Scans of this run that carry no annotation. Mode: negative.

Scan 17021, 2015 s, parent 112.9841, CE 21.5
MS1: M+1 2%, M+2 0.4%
68.9942 100
112.9841 9

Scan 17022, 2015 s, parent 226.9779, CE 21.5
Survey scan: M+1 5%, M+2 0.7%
112.9841 100
68.9942 7

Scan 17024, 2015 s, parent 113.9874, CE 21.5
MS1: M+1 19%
68.9942 100
69.9975 88
113.9875 21
59.0486 6
97.9298 5

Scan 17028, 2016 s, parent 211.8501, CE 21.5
179.8582 100
180.8583 41
211.8483 17
118.9225 12

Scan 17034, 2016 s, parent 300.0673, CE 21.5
112.9841 100
255.9289 21
231.9312 13
263.8899 11
187.9414 10
211.9382 9
68.9941 8
137.0058 6
243.9305 6
157.8924 6
203.9639 4

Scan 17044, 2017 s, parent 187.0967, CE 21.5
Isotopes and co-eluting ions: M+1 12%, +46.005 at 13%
187.0967 100
125.0958 42
159.8929 36
158.8918 25
143.8974 25
142.8972 18
115.9185 4
169.0391 4
77.9840 3

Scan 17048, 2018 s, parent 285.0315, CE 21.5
252.8769 100
112.9841 14
158.8891 10

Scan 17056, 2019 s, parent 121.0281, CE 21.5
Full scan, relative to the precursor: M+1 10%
121.0280 100
71.1517 12
94.0282 3
68.6794 2
73.7413 2
52.2059 2

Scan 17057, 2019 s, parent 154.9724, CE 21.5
112.9841 100
60.9855 28
68.9943 17
58.9900 10
71.0831 8
71.0788 4

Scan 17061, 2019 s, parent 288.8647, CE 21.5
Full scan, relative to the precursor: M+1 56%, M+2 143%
256.8747 100
162.8870 10

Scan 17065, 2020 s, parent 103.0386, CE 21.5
57.0331 100
59.0486 22
103.0387 16
58.9027 6
50.0569 5

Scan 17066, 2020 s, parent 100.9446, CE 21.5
100.9445 100
76.8800 2

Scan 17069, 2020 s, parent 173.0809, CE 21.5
173.0808 100
69.9061 64
111.0800 54
112.9839 18
78.9529 12
156.8932 10
129.0905 9
76.9571 9
59.0121 7
109.0625 6

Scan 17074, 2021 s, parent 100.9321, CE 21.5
100.9320 100
70.9594 9
70.9635 4

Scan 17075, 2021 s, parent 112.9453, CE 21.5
68.9942 100

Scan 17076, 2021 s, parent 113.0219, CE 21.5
68.9942 100

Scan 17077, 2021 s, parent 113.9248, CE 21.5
68.9942 100
69.9975 95
113.9246 19
59.0485 6

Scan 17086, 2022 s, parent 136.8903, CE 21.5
136.8905 100
93.0443 11
93.0329 11

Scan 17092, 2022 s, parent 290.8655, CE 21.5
258.8754 100
164.8876 9

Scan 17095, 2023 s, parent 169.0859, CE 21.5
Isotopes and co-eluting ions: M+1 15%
125.0957 100
169.0860 35
71.0484 9
134.8642 7
125.0595 6
51.9379 4

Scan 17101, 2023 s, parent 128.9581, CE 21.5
85.0281 100
61.9867 61
121.8646 59
82.0438 52

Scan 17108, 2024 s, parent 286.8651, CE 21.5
254.8751 100
160.8879 12
71.0471 6
112.9842 5
71.0513 4

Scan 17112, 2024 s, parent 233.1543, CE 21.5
233.1541 100
201.9400 34
138.9987 34
200.9392 28
112.9841 11
159.8924 9
157.8842 7
188.9409 6
158.8938 5
158.8829 4
137.0033 3
144.8161 2
53.0318 2

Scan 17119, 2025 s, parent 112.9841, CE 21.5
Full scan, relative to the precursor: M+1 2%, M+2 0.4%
68.9942 100
112.9841 10

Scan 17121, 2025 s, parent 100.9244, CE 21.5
100.9244 100
70.8899 21
93.9767 5

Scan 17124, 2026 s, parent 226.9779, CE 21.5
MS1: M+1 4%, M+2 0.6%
112.9841 100
68.9941 8

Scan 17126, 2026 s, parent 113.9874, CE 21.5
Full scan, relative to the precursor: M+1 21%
68.9942 100
69.9975 82
113.9874 19
59.0486 5

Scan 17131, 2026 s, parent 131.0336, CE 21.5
87.0436 100
113.9249 60
131.0336 59
99.9241 58
53.0201 27

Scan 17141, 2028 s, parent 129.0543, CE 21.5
85.0279 100
61.9869 66
101.0227 60
85.0646 48

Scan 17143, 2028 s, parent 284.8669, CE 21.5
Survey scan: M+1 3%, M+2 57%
252.8769 100
112.9840 14
158.8889 10

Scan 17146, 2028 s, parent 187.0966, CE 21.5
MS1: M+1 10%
187.0966 100
125.0958 46
159.8926 33
158.8919 26
143.8978 24
142.8971 19
99.9239 6
115.9191 4
116.9267 3

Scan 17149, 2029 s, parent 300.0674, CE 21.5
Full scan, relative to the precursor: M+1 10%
112.9842 100
255.9288 19
187.9410 16
231.9315 10
263.8895 9
243.9285 6
68.9939 6
93.8733 5
73.0644 4

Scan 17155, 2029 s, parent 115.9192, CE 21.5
115.9192 100
99.9241 12

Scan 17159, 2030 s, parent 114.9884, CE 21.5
68.9942 100
99.9241 56
97.9301 13
114.9884 11

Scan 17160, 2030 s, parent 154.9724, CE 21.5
112.9841 100
60.9855 28
68.9942 16
58.9898 13

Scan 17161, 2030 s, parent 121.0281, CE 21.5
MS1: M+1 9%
121.0280 100
79.9994 3
82.8718 3

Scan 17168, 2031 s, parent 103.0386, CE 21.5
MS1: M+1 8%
57.0330 100
59.0485 27
103.0382 16

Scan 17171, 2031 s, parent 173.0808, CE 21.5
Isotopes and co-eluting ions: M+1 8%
173.0807 100
111.0801 49
112.9839 13
59.0121 7
52.0143 5
104.9522 5
88.8621 5

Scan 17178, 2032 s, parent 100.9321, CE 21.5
100.9320 100
82.1172 2
80.0172 2

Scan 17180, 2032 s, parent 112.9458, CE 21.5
68.9942 100

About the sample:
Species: Solanum lycopersicum
MS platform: Thermo Q Exactive Plus Orbitrap
Preparation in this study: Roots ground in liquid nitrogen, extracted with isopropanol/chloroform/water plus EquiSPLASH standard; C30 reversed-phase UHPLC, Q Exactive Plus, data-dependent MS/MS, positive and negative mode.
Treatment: control (no waterlogging)
Method: C30 reversed phase, negative mode
Material: roots
Strain: Moneymaker
Extract: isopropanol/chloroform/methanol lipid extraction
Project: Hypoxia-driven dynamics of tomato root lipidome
